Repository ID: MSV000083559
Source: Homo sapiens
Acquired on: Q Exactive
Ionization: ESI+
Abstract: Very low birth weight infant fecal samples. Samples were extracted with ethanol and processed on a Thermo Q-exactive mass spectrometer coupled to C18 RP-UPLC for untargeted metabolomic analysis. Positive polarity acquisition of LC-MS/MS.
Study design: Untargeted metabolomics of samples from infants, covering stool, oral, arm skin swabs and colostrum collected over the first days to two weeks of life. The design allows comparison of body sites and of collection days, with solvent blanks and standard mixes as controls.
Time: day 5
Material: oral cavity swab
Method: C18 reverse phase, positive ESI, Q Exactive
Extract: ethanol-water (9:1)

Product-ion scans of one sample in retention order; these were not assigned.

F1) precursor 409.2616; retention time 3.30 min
strong (>30%): 409.260
medium (5-30%): 71.049 81.070 93.070 95.086 99.044 107.086 109.065 109.101 123.081 125.096 127.112 135.081 227.127

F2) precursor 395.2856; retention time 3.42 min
strong (>30%): 81.070 85.065 93.070 95.086 99.044 99.080 107.086 109.065 109.101 123.081 125.096 127.112 155.107 209.117

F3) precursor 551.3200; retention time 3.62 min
strong (>30%): 81.070 89.060 93.070 95.049 95.086 97.101 107.086 109.065 109.101 123.080 125.096 135.081 193.121 551.320

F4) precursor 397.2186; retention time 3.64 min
strong (>30%): 397.219
medium (5-30%): 81.070 93.070 95.086 99.044 107.086 109.101 119.086 125.096 127.112 133.101 155.107 197.079 209.117

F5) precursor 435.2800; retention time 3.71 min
strong (>30%): 435.278
medium (5-30%): 69.070 81.070 83.086 89.060 93.070 95.086 97.101 99.044 107.086 109.101 123.080 125.096 133.086

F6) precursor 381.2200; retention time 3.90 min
strong (>30%): 381.224
medium (5-30%): 81.070 93.070 95.086 99.044 99.080 107.086 109.101 123.042 125.096 127.112 165.091 209.117 210.121

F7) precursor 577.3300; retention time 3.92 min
strong (>30%): 59.050 81.070 85.065 93.070 95.086 99.044 107.086 109.101 123.081 125.096 227.128 275.125 361.198 577.331

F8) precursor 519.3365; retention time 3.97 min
strong (>30%): 59.050 81.070 93.070 95.086 97.065 99.081 107.086 109.065 109.101 111.080 123.080 125.096 163.076 519.329

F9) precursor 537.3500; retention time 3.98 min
strong (>30%): 59.050 81.070 89.060 93.070 95.086 107.086 109.101 121.101 123.081 125.096 127.112 135.080 143.107 149.097

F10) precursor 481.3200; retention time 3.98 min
strong (>30%): 71.049 81.070 89.060 93.070 95.085 99.044 107.086 109.101 123.081 125.096 127.112 151.112 183.102 481.321

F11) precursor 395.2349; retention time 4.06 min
strong (>30%): 59.050 71.086 89.060 93.070 95.086 99.044 99.081 107.086 109.101 123.081 125.096 133.086 163.076 395.239

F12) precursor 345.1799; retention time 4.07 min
strong (>30%): 345.178
medium (5-30%): 71.086 81.070 93.070 95.086 99.081 107.086 109.101 111.081 125.096 151.112 223.170 249.185 289.117
